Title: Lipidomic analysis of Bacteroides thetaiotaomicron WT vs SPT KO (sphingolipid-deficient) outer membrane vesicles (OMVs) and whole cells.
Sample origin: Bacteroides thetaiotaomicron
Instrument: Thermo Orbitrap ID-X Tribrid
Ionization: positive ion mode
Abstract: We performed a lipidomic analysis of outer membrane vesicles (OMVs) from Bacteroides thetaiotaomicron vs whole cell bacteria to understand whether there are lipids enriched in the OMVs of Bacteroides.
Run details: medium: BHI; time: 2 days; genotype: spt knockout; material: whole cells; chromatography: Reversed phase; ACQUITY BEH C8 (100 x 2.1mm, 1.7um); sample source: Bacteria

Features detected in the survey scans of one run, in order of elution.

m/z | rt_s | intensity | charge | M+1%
587.818 | 745 | 4.8e4 | - | -
651.810 | 745 | 4.8e4 | - | -
762.776 | 745 | 4.3e4 | - | -
802.787 | 745 | 4.2e4 | - | -
838.760 | 746 | 4.4e4 | - | -
648.972 | 746 | 6.4e4 | - | -
714.825 | 746 | 4.5e4 | - | -
686.439 | 747 | 5.3e4 | - | -
932.695 | 747 | 4.9e4 | - | -
696.782 | 747 | 5.5e4 | - | -
613.817 | 747 | 5.5e4 | - | -
926.728 | 748 | 5.7e4 | - | -
625.812 | 748 | 4.2e4 | - | -
683.782 | 748 | 4.6e4 | - | -
563.815 | 748 | 6.3e4 | - | -
708.750 | 748 | 5.1e4 | - | -
570.437 | 748 | 4.3e4 | - | -
885.788 | 749 | 8.8e4 | 1 | 73
880.833 | 749 | 6.9e4 | 1 | 83
795.755 | 749 | 5.1e4 | - | -
699.791 | 750 | 5.6e4 | - | -
876.741 | 750 | 5.5e4 | - | -
534.858 | 750 | 5.2e4 | - | -
506.858 | 750 | 5.1e4 | - | -
638.811 | 750 | 5.9e4 | - | -
920.711 | 750 | 5.5e4 | - | -
744.777 | 750 | 4.3e4 | - | -
764.770 | 750 | 4.2e4 | - | -
901.732 | 751 | 4.6e4 | - | -
829.749 | 751 | 4.2e4 | - | -
804.768 | 751 | 5.6e4 | - | -
558.868 | 751 | 4.8e4 | - | -
924.759 | 752 | 1.8e5 | 1 | 72
659.287 | 752 | 9.2e4 | - | -
644.803 | 752 | 6.2e4 | - | -
641.448 | 752 | 4.9e4 | - | -
799.746 | 752 | 4.9e4 | - | -
932.695 | 752 | 4.5e4 | - | -
683.802 | 752 | 4.3e4 | - | -
232.928 | 752 | 1.2e5 | - | -
615.815 | 752 | 5.0e4 | - | -
579.823 | 753 | 5.1e4 | - | -
709.803 | 753 | 4.4e4 | - | -
1262.974 | 753 | 4.3e4 | - | -
833.745 | 753 | 4.7e4 | - | -
518.843 | 753 | 4.3e4 | - | -
1281.888 | 754 | 7.6e4 | 1 | 83
825.744 | 754 | 5.9e4 | - | -
601.799 | 754 | 5.2e4 | - | -
283.908 | 754 | 4.2e4 | - | -
1245.948 | 755 | 6.0e4 | - | -
232.928 | 755 | 1.0e5 | - | -
1057.915 | 755 | 6.2e4 | - | -
532.830 | 755 | 4.3e4 | - | -
727.767 | 755 | 4.8e4 | - | -
980.699 | 755 | 4.3e4 | - | -
1260.967 | 756 | 1.3e5 | - | -
1111.924 | 756 | 7.7e4 | 1 | 81
1265.923 | 756 | 5.8e4 | 1 | 88
590.885 | 756 | 4.4e4 | - | -
1243.941 | 756 | 1.8e5 | 1 | 75
529.462 | 756 | 7.5e4 | - | -
634.811 | 756 | 5.4e4 | - | -
795.755 | 756 | 4.3e4 | - | -
1128.316 | 757 | 2.4e5 | 1 | 103
810.785 | 757 | 5.5e4 | - | -
709.782 | 757 | 5.1e4 | - | -
689.769 | 757 | 4.9e4 | - | -
300.914 | 757 | 5.3e4 | - | -
920.711 | 757 | 4.7e4 | - | -
622.801 | 757 | 4.4e4 | - | -
1261.971 | 758 | 1.0e5 | - | -
699.790 | 758 | 5.8e4 | - | -
832.742 | 758 | 5.4e4 | - | -
566.823 | 758 | 5.3e4 | - | -
799.746 | 758 | 4.5e4 | - | -
232.928 | 758 | 1.0e5 | - | -
878.722 | 758 | 5.3e4 | - | -
733.783 | 758 | 4.8e4 | - | -
830.767 | 759 | 5.4e4 | - | -
901.731 | 759 | 4.2e4 | - | -
640.814 | 759 | 5.6e4 | - | -
528.856 | 759 | 5.4e4 | - | -
771.774 | 759 | 5.3e4 | - | -
675.788 | 759 | 4.9e4 | - | -
375.882 | 759 | 4.4e4 | - | -
587.843 | 759 | 4.3e4 | - | -
918.729 | 760 | 5.8e4 | - | -
695.786 | 760 | 5.3e4 | - | -
656.797 | 760 | 4.4e4 | - | -
1110.656 | 760 | 4.2e4 | - | -
1273.004 | 760 | 6.5e4 | - | -
600.818 | 760 | 6.1e4 | - | -
503.868 | 760 | 4.5e4 | - | -
611.812 | 761 | 4.6e4 | - | -
625.811 | 761 | 4.2e4 | - | -
722.765 | 761 | 5.6e4 | - | -
552.837 | 761 | 4.7e4 | - | -
232.928 | 762 | 1.1e5 | - | -
635.799 | 762 | 5.3e4 | - | -
